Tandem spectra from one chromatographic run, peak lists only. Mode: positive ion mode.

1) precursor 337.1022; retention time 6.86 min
m/e = 337.1050; 147.0804; 101.0621; 139.0374; 278.1311; 152.1468; 316.1792; 231.0580; 163.1089; 290.9051; 319.1785; 175.1447; 205.1185; 326.8593
rel_int = 100; 23; 22; 19; 17; 17; 17; 16; 15; 14; 14; 14; 14; 14

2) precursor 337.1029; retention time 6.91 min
m/e = 337.1034; 97.0764; 206.1641; 312.1769; 310.9080; 293.2233; 303.1649; 195.0992; 194.1268; 279.1521; 193.1043; 231.1977; 221.0466; 319.2609
rel_int = 100; 16; 16; 13; 13; 12; 12; 11; 11; 11; 10; 10; 9; 9

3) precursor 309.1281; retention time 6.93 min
m/e = 309.1306; 289.1724; 149.0069; 284.8976; 307.1589; 251.2894; 287.9410; 229.0648; 293.2503; 175.1423; 211.1753; 191.1114; 181.0528; 307.1131
rel_int = 100; 6; 5; 4; 4; 4; 4; 4; 4; 3; 3; 3; 2; 1

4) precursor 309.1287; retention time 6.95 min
m/e = 309.1315; 258.1736; 279.0254; 213.1861; 149.0189; 177.1641; 286.8571; 293.2468; 294.1649; 223.1802; 169.0863; 101.0622; 253.0792; 265.1866
rel_int = 100; 4; 4; 3; 3; 3; 3; 3; 3; 2; 2; 2; 2; 2

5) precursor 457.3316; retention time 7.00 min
m/e = 175.1475; 310.1813; 262.1277; 345.2688; 448.2790; 271.1743; 445.3114; 109.1041; 229.1220; 439.2867; 135.0466; 163.1472; 248.1738; 107.0792
rel_int = 100; 100; 92; 90; 90; 87; 87; 84; 84; 82; 76; 74; 74; 71

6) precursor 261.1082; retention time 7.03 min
m/e = 261.1082; 115.1068; 102.0518; 177.0850; 251.2393
rel_int = 100; 19; 15; 14; 11

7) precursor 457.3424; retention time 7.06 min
m/e = 270.2279; 193.0547; 277.1265; 291.0724; 318.0313; 305.1832; 427.1079; 245.1124; 315.1576; 189.0908; 413.2859; 213.1074; 307.2043; 419.3117
rel_int = 100; 97; 97; 94; 94; 91; 89; 86; 86; 83; 80; 77; 77; 77

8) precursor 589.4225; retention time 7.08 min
m/e = 589.4302; 231.1307; 261.1071; 571.4303; 266.0635; 351.2490; 217.1616; 247.1275; 453.2266; 173.1322; 338.0839; 307.1100; 365.1297; 489.3675
rel_int = 100; 11; 11; 11; 10; 10; 9; 9; 9; 9; 8; 8; 8; 8

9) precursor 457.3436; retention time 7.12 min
m/e = 457.3476; 455.3371; 129.0533; 419.1393; 173.1003; 259.0734; 151.1463; 385.2785; 191.0561; 261.1451; 277.2065; 423.2878; 153.0965; 241.0350
rel_int = 100; 35; 18; 18; 17; 17; 17; 17; 16; 16; 15; 15; 14; 14

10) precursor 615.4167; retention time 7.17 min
m/e = 255.1976; 433.1425; 367.7146; 599.4290; 407.3282; 612.3799; 415.2562; 441.2957; 413.0636; 585.0355; 321.2252; 189.0909; 291.1440; 394.7105
rel_int = 100; 85; 80; 80; 78; 78; 76; 76; 73; 73; 71; 68; 68; 68

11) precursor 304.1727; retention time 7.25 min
m/e = 113.0580; 89.0347; 145.0948; 240.1858; 249.0216; 248.9084; 209.1341; 263.1411; 247.1176; 285.0085; 289.2739; 176.1505; 284.2928
rel_int = 100; 23; 22; 21; 20; 19; 18; 17; 16; 10; 10; 8; 8

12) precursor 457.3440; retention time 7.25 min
m/e = 457.3473; 395.3286; 109.0991; 277.2719; 313.2931; 217.1114; 409.0975; 143.0748; 189.1699; 191.1855; 156.1101; 183.0707; 145.1019; 355.0883
rel_int = 100; 10; 10; 10; 9; 9; 9; 9; 8; 8; 8; 8; 8; 8

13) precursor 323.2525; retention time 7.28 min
m/e = 323.2566; 95.0891; 137.1255; 199.1700; 162.1388; 277.1822; 127.0746; 289.2838; 173.1527; 209.0793; 277.2212; 302.8767; 113.1323; 249.0434
rel_int = 100; 11; 9; 9; 8; 8; 8; 7; 7; 7; 6; 6; 6; 6

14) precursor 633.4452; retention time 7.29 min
m/e = 633.4546; 333.1714; 101.0602; 182.1260; 525.2717; 631.4088; 195.0628; 568.6047; 165.0911; 333.2337; 157.0969; 338.0831; 396.2339; 433.3441
rel_int = 100; 38; 25; 24; 22; 20; 20; 20; 19; 19; 18; 18; 18; 18

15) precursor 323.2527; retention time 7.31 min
m/e = 323.2561; 277.2245; 259.1764; 168.8613; 159.1154; 307.1481; 107.0813; 156.9873; 183.1301; 306.0636; 235.8416; 289.0404; 125.1337; 321.1532
rel_int = 100; 12; 11; 11; 10; 10; 10; 9; 9; 9; 8; 8; 8; 7

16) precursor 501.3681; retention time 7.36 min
m/e = 117.0916; 473.3026; 481.4042; 109.0710; 279.2323; 83.0869; 261.0974; 321.1887; 393.2239; 277.9094; 314.2743; 158.9623; 245.1341; 322.1786
rel_int = 100; 95; 95; 89; 87; 82; 76; 76; 74; 71; 68; 63; 63; 63

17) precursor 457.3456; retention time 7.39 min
m/e = 457.3491; 441.3395; 455.3340; 233.0819; 95.0853; 439.3682; 159.0048; 147.0781; 293.2846; 380.1946; 97.1019; 143.0487; 155.0272; 183.0627
rel_int = 100; 29; 22; 20; 18; 17; 17; 16; 16; 16; 15; 15; 15; 15

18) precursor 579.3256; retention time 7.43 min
m/e = 262.9940; 577.4040; 235.0009; 244.9847; 449.1917; 216.9882; 523.2812; 180.9932; 237.0494; 319.0540; 506.2566; 431.1779; 505.2612; 323.2264
rel_int = 100; 80; 71; 68; 47; 46; 42; 41; 37; 34; 33; 32; 31; 29

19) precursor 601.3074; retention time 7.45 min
m/e = 601.3108; 315.0953; 259.0336; 545.2498; 499.2484; 471.1702; 527.2361; 179.0655; 443.1748; 528.2353; 333.2376; 427.3618; 502.2538; 472.1711
rel_int = 100; 16; 12; 9; 9; 7; 7; 5; 4; 4; 4; 4; 4; 3

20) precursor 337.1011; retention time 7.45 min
m/e = 337.1030; 159.0121; 335.2547; 236.2481; 291.1904; 229.0433; 298.0576; 335.1854; 85.0624
rel_int = 100; 10; 9; 9; 9; 6; 6; 6; 5

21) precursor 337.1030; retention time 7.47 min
m/e = 337.1047; 95.0482; 153.0151; 172.0877; 137.0905; 335.1707; 335.2546; 167.1083; 319.2851; 334.7880; 335.2254; 311.8702; 282.9810
rel_int = 100; 9; 9; 8; 8; 8; 7; 6; 6; 6; 6; 5; 4

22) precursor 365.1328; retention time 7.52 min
m/e = 365.1323; 178.0795; 284.1578; 347.2035; 347.3210; 191.1439; 255.2090; 272.2603; 297.0610; 363.2128; 363.2811
rel_int = 100; 19; 17; 16; 15; 14; 14; 14; 11; 11; 11

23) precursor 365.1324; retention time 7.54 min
m/e = 365.1361; 349.1976; 111.0826; 363.1861; 166.0851; 223.1678; 357.3687; 165.0166; 95.0869; 245.1954; 347.3209; 357.1993; 363.2506; 292.2001
rel_int = 100; 23; 22; 21; 19; 19; 17; 16; 16; 14; 13; 13; 13; 12

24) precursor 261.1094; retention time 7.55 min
m/e = 261.1091; 169.0885; 184.1201; 238.0172; 189.0899; 236.9032; 175.9782; 256.9457
rel_int = 100; 29; 28; 25; 22; 17; 15; 12

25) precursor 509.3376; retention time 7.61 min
m/e = 509.3440; 211.1326; 197.0799; 267.1609; 506.3448; 177.1622; 281.1696; 149.0967; 293.1969; 380.1882; 375.3113; 414.3237; 263.2358; 275.8289
rel_int = 100; 28; 23; 19; 16; 15; 15; 13; 13; 13; 12; 12; 12; 12

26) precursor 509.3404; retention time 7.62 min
m/e = 509.3450; 507.3808; 266.1023; 409.3315; 81.0680; 451.3585; 125.0958; 197.0792; 447.3565; 492.3497; 135.0790; 268.1529; 215.0069; 490.3279
rel_int = 100; 19; 15; 14; 14; 14; 13; 13; 13; 13; 12; 12; 12; 12

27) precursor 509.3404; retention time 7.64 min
m/e = 509.3454; 507.3900; 507.3203; 395.2672; 196.1434; 282.2681; 177.1376; 129.0917; 185.1268; 225.0823; 111.0429; 214.0964; 141.0855; 189.1560
rel_int = 100; 13; 10; 9; 9; 9; 9; 8; 8; 8; 8; 8; 8; 8

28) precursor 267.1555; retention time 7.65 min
m/e = 267.1543; 242.1680; 185.1268; 250.1576; 249.1439; 244.0497; 212.9876; 161.1615
rel_int = 100; 19; 18; 18; 16; 15; 14; 13

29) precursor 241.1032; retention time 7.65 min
m/e = 241.1020; 223.1415; 113.0624; 159.9880
rel_int = 100; 23; 19; 14

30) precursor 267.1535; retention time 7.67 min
m/e = 267.1538; 99.0424; 107.0832; 226.2521; 231.1611; 249.2005; 196.0263; 249.0937
rel_int = 100; 24; 21; 20; 20; 20; 18; 6

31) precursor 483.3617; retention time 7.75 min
m/e = 483.3655; 481.3734; 227.1321; 209.0851; 123.1212; 136.0689; 299.2659; 111.0807; 481.2958; 451.3452; 95.0891; 188.0730; 412.3341; 365.2583
rel_int = 100; 22; 20; 19; 18; 17; 17; 17; 17; 16; 15; 15; 15; 15

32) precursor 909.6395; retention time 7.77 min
m/e = 909.6482; 622.3986; 421.2094; 113.0646; 425.2695; 397.2260; 638.4338; 862.5181; 233.0576; 906.0173; 250.1700; 906.5687; 232.1919; 905.5541
rel_int = 100; 5; 5; 5; 5; 5; 5; 5; 4; 4; 4; 4; 4; 4

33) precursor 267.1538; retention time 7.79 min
m/e = 267.1516; 249.1441; 231.1401; 221.0760; 173.0952
rel_int = 100; 21; 19; 15; 13

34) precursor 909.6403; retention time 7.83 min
m/e = 909.6428; 907.5817; 907.6315; 178.0931; 437.3372; 625.5220; 836.9119; 163.1115; 492.3312; 523.3748; 826.5453; 201.1225; 289.2195; 460.2095
rel_int = 100; 24; 15; 15; 13; 13; 13; 12; 12; 11; 11; 11; 11; 11

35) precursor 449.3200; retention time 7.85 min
m/e = 449.3250; 207.0656; 429.3322; 225.1272; 231.0309; 351.1027; 381.3096; 429.3694; 447.3001; 229.0465; 191.1387; 296.8248; 201.0236; 257.9368
rel_int = 100; 15; 15; 14; 14; 12; 12; 12; 12; 11; 10; 10; 8; 8

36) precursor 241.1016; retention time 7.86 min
m/e = 241.1016; 192.9547; 167.0930; 220.0023; 118.0717
rel_int = 100; 76; 59; 44; 15

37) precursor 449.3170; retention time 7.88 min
m/e = 414.3217; 143.0699; 165.0885; 169.1276; 356.7672; 217.0143; 249.1312; 258.1862; 435.3236; 447.2993; 109.0644; 291.1972; 435.3734; 404.9347
rel_int = 100; 94; 91; 82; 82; 64; 64; 61; 58; 58; 55; 55; 45; 42

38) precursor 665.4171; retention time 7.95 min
m/e = 665.4211; 663.4825; 663.4347; 155.1015; 209.0793; 337.0989; 428.3498; 505.3410; 351.7224; 554.3822; 175.1343; 389.1896; 650.5263; 310.1671
rel_int = 100; 45; 33; 27; 25; 25; 23; 23; 22; 22; 21; 21; 21; 20

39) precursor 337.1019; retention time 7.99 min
m/e = 337.1034; 317.1681; 185.0077; 335.3060; 291.1600; 319.2961; 335.2184; 291.7414
rel_int = 100; 6; 5; 5; 4; 4; 3; 1

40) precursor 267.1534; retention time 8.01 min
m/e = 267.1565; 209.1455; 158.0193; 249.1503; 207.1344
rel_int = 100; 16; 14; 13; 12

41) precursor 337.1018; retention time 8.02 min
m/e = 337.1031; 251.2352; 186.1278; 230.8732; 305.9618; 334.7988; 335.2253; 291.2990; 335.1779; 333.7138; 294.9301
rel_int = 100; 9; 8; 6; 6; 6; 4; 4; 4; 3; 1

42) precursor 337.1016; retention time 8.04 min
m/e = 337.1037; 173.1602; 335.1520; 301.1836; 156.9867; 317.1709; 213.1965; 335.1763; 244.2327; 316.9085; 311.1562; 200.9413
rel_int = 100; 7; 6; 6; 6; 6; 5; 5; 4; 4; 4; 3

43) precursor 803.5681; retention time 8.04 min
m/e = 173.1525; 115.1115; 231.1958; 175.1306; 117.0910; 116.1153; 485.3337; 214.1484; 101.0929; 369.2590; 233.1709; 487.3217; 801.4852; 171.1821
rel_int = 100; 58; 40; 30; 26; 23; 17; 16; 16; 15; 14; 13; 13; 11

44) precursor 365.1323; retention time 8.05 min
m/e = 365.1351; 349.2497; 352.6970; 297.2909; 244.0989; 252.8790; 95.0869; 163.9082; 115.1105; 219.1077; 333.1716; 243.0950; 80.0079
rel_int = 100; 26; 26; 25; 23; 23; 22; 22; 18; 16; 15; 13; 5

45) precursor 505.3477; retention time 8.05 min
m/e = 505.3477; 147.0752; 265.1503; 503.2818; 259.1306; 271.3178; 147.0294; 283.1682; 249.1057; 381.1803; 458.1856; 466.3594; 503.3312; 380.3293
rel_int = 100; 15; 13; 11; 10; 9; 9; 9; 8; 7; 7; 7; 7; 7

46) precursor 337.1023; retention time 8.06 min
m/e = 337.1042; 317.6752; 184.8910; 319.2247; 171.1355; 301.1737; 269.2556; 185.0996
rel_int = 100; 9; 8; 7; 6; 6; 5; 5

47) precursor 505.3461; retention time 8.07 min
m/e = 505.3517; 503.3773; 503.2858; 299.1794; 286.8197; 335.0104; 237.0354; 365.1400; 182.8980; 282.7934; 223.1354; 93.0609; 175.1077; 291.1564
rel_int = 100; 19; 18; 17; 17; 16; 13; 13; 12; 12; 11; 10; 10; 10

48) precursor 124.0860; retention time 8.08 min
m/e = 124.0872; 100.1752
rel_int = 100; 5

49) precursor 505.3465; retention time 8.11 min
m/e = 505.3508; 503.3696; 503.3330; 319.1891; 173.1002; 129.0555; 118.0955; 503.2164; 481.3591; 140.9057; 239.1311; 195.0960; 353.1353; 403.2493
rel_int = 100; 9; 8; 7; 7; 7; 6; 6; 6; 5; 5; 5; 5; 5

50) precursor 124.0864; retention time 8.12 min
m/e = 124.0876; 123.0990
rel_int = 100; 21

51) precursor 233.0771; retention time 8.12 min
m/e = 233.0763; 101.0601; 215.8892; 109.0977
rel_int = 100; 34; 19; 18

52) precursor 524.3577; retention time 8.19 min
m/e = 524.3603; 522.5972; 115.1173; 209.1137; 231.0580; 165.1064; 225.1091; 277.2848; 173.1513; 233.1211; 81.0302; 402.0944; 307.1475; 101.0942
rel_int = 100; 43; 13; 11; 11; 10; 10; 10; 10; 10; 9; 9; 9; 8

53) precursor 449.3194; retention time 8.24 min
m/e = 449.3220; 189.1291; 277.9824; 415.3612; 215.1413; 111.1187; 239.2334; 211.1408; 411.3246; 410.3517; 447.3474; 228.9837; 357.2611; 434.3655
rel_int = 100; 30; 29; 24; 23; 22; 21; 20; 19; 17; 17; 16; 15; 15

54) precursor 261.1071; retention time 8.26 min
m/e = 168.1040
rel_int = 100

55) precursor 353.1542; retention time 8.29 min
m/e = 353.1559; 308.1714; 173.1450; 331.3122; 351.2336; 222.9038; 329.2837; 351.2056; 149.1017; 252.7532
rel_int = 100; 28; 23; 23; 23; 18; 17; 15; 14; 12

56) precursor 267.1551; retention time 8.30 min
m/e = 267.1573; 153.1265; 249.1508; 95.0485; 167.0702; 215.1063; 231.1677; 206.8970; 236.0988; 264.7172; 251.1288; 265.1061; 111.1208; 185.1246
rel_int = 100; 22; 22; 18; 15; 15; 15; 13; 11; 11; 10; 9; 6; 5

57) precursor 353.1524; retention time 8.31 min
m/e = 353.1561; 98.0403; 226.0400; 349.3146; 183.0979; 351.2293; 333.2859; 226.9511; 235.1237; 331.3038
rel_int = 100; 29; 24; 23; 21; 20; 18; 15; 14; 12

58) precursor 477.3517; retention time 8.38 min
m/e = 477.3558; 308.1128; 249.1479; 363.1882; 338.1062; 371.0982; 475.3459; 337.0890; 313.1424; 362.8314; 475.2982; 471.5457; 420.2423; 413.3672
rel_int = 100; 29; 21; 19; 17; 17; 13; 12; 12; 12; 11; 10; 10; 9

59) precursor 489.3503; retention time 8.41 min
m/e = 489.3472; 233.1192; 261.1104; 361.1918; 305.1275; 340.8873; 417.2590; 473.3134; 451.3801; 207.0632; 235.1268; 249.0678; 253.1400; 313.2690
rel_int = 100; 26; 22; 20; 19; 16; 16; 16; 16; 14; 14; 14; 14; 14

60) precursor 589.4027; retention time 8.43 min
m/e = 589.4078; 333.1693; 587.5499; 247.1742; 378.1125; 279.2920; 161.0960; 183.0251; 442.3581; 586.3984; 587.3898; 587.4650; 555.3962; 351.2151
rel_int = 100; 33; 22; 20; 17; 16; 16; 14; 14; 14; 14; 14; 13; 12

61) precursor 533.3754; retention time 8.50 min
m/e = 533.3830; 242.1494; 99.1196; 531.4015; 177.1667; 179.1043; 313.2751; 389.2405; 221.0788; 255.1585; 507.8553; 205.0815; 477.3523; 512.7950
rel_int = 100; 29; 27; 27; 24; 21; 19; 19; 18; 18; 18; 17; 17; 17

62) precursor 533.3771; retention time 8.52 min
m/e = 533.3798; 425.3432; 523.1244; 363.2174; 259.1601; 488.3405; 175.1501; 199.0689; 363.3237; 231.1975; 184.8831; 405.3840; 334.1948; 165.0938
rel_int = 100; 8; 8; 8; 8; 8; 7; 7; 7; 7; 6; 6; 6; 6

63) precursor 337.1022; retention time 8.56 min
m/e = 337.1044; 291.2283; 335.1375; 271.9621; 194.0963
rel_int = 100; 11; 11; 9; 8

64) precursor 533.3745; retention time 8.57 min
m/e = 275.1637; 85.1030; 189.0796; 531.3661; 367.2748; 512.4036; 242.8475; 337.0847; 342.1934; 101.1364; 368.9484; 105.0652; 247.0520; 289.1014
rel_int = 100; 73; 71; 64; 58; 53; 51; 51; 51; 49; 49; 47; 44; 44

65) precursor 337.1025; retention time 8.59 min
m/e = 337.1050; 97.1059; 335.1826; 203.1302; 109.1021; 335.2034; 313.0504
rel_int = 100; 12; 11; 8; 7; 7; 6

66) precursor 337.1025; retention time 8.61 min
m/e = 337.1033; 237.1552; 335.1848; 249.1440; 316.1440; 271.8469
rel_int = 100; 8; 7; 7; 6; 4

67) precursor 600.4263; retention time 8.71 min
m/e = 173.1539; 115.1114; 289.2374; 233.1761; 157.1220; 175.1337; 429.2854; 99.0821; 117.0925; 427.2985; 135.0997; 407.2969; 176.1422; 231.1937
rel_int = 100; 68; 50; 33; 32; 31; 24; 23; 23; 19; 17; 17; 17; 16

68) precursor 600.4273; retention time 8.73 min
m/e = 117.0904; 173.1542; 115.1123; 231.1944; 291.2167; 158.9700; 307.2428; 283.1965; 453.9649; 100.0839; 175.1366; 115.0748; 243.1801; 214.1612
rel_int = 100; 62; 58; 43; 32; 24; 22; 21; 21; 18; 18; 17; 17; 16

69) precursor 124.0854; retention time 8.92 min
m/e = 124.0863; 123.0910; 124.0368; 124.1253
rel_int = 100; 17; 12; 8

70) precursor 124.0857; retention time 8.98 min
m/e = 124.0875; 123.0925; 123.9601
rel_int = 100; 15; 10

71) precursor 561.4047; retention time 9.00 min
m/e = 559.4633; 101.0905; 234.0836; 423.3299; 555.6643; 219.1382; 387.2717; 175.1294; 117.0916; 339.2531; 108.0895; 232.1255; 369.2549; 250.2082
rel_int = 100; 94; 94; 75; 75; 71; 69; 63; 60; 60; 58; 58; 58; 56

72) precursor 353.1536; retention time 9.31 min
m/e = 353.1576; 351.2146; 181.1362; 97.1001; 302.8221; 333.2024; 310.3258; 347.9092; 284.8074; 305.8446; 349.9962
rel_int = 100; 22; 18; 13; 10; 10; 9; 9; 8; 7; 5

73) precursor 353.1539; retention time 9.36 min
m/e = 353.1526; 351.2179; 351.2114; 115.0719; 163.1083; 207.1421; 333.1966; 337.1670; 350.4225; 296.1652; 351.3513
rel_int = 100; 35; 18; 15; 15; 13; 11; 11; 11; 9; 5

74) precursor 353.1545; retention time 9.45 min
m/e = 353.1546; 351.2102; 99.0400; 351.1649; 186.0785; 207.0591; 351.2731; 333.3094; 284.8123; 293.2083; 137.9682
rel_int = 100; 25; 19; 16; 13; 12; 12; 10; 8; 8; 6

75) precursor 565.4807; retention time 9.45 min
m/e = 565.4783; 562.3916; 553.8505; 328.6971; 421.3425; 173.1469; 221.0810; 193.0066; 310.1765; 518.9675; 563.4498; 82.0712; 289.2422; 313.2671
rel_int = 100; 17; 16; 15; 14; 13; 13; 12; 11; 11; 11; 10; 10; 10

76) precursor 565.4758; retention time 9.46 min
m/e = 565.4782; 157.1263; 223.1324; 158.9589; 365.1314; 553.8693; 338.1039; 563.3250; 563.4639; 226.9468; 257.2487; 311.3210; 340.2128; 371.2185
rel_int = 100; 14; 13; 12; 12; 12; 11; 10; 10; 9; 9; 9; 9; 9

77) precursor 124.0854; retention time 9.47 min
m/e = 124.0865; 110.3553
rel_int = 100; 15

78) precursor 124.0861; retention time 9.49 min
m/e = 124.0863; 123.0922; 123.9620; 124.3591
rel_int = 100; 28; 18; 7

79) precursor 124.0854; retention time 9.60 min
m/e = 124.0853; 123.9597; 124.0395; 123.0899
rel_int = 100; 11; 10; 9

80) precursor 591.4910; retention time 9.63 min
m/e = 591.4984; 292.2238; 339.1303; 283.2285; 256.2661; 251.1844; 342.7633; 122.1130; 265.1405; 589.4332; 338.1042; 309.1325; 310.2715; 251.0739
rel_int = 100; 19; 18; 17; 16; 15; 15; 14; 13; 13; 12; 12; 12; 11

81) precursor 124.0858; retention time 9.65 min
m/e = 124.0861; 101.1100
rel_int = 100; 20

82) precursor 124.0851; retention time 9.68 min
m/e = 124.0852; 123.0913; 124.0329
rel_int = 100; 30; 12

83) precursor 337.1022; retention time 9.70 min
m/e = 337.1033; 335.1846; 99.1135; 152.0287; 317.2170; 233.1663; 221.0665; 267.1516; 335.1484; 319.1246; 301.2009; 304.0104
rel_int = 100; 10; 7; 6; 5; 5; 4; 4; 4; 3; 3; 1

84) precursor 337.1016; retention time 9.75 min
m/e = 337.1046; 335.2160; 101.0540; 193.0511; 135.8550; 175.1286; 211.1312; 335.1511; 169.1662; 102.8577
rel_int = 100; 9; 8; 8; 8; 8; 7; 6; 6; 4

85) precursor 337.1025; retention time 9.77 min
m/e = 337.1043; 335.1871; 319.2777; 183.0783; 213.1908; 233.1177; 282.0735; 335.2214; 334.2923; 334.9408
rel_int = 100; 11; 9; 6; 6; 4; 4; 4; 4; 3

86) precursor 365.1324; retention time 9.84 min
m/e = 365.1344; 363.2319; 347.3174; 101.0620; 80.9459; 191.0256; 210.0592; 363.3078; 309.1398; 198.8607; 217.1520
rel_int = 100; 15; 8; 7; 7; 6; 5; 5; 4; 4; 4

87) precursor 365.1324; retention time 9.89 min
m/e = 365.1371; 205.1269; 163.0757; 163.1800; 363.1829; 309.1294; 209.2460; 298.8590; 228.9527; 317.2032; 349.2612; 303.1502; 361.7987; 362.0753
rel_int = 100; 12; 11; 9; 9; 8; 8; 7; 6; 6; 5; 5; 5; 5

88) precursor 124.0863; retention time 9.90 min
m/e = 124.0880; 107.0604
rel_int = 100; 20

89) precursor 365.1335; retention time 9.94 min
m/e = 365.1369; 226.9439; 231.0942; 82.9451; 349.3134; 198.8608; 199.1726; 158.9618; 253.8716; 229.0040
rel_int = 100; 27; 25; 24; 22; 20; 20; 18; 15; 11

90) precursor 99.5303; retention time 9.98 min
m/e = 79.0170; 88.0205; 98.0065; 97.0271; 97.0074; 91.0262; 76.9336; 89.0120
rel_int = 100; 75; 73; 70; 65; 63; 57; 45

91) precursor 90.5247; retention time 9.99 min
m/e = 88.0242; 79.0196; 87.9704
rel_int = 100; 33; 6

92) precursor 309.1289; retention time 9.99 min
m/e = 309.1316; 250.8994; 270.8592; 218.9312; 268.9043; 288.8807; 213.8661; 286.9209; 148.9410; 301.8757; 134.9791; 176.8990; 255.8650; 268.8766
rel_int = 100; 16; 13; 13; 13; 13; 12; 12; 12; 12; 12; 12; 12; 11

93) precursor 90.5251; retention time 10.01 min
m/e = 88.0234; 79.0153
rel_int = 100; 30

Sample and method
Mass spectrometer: maXis
Run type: blank
Method: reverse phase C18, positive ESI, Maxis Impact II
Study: Lululemon clothes study
Keywords: clothes, beauty
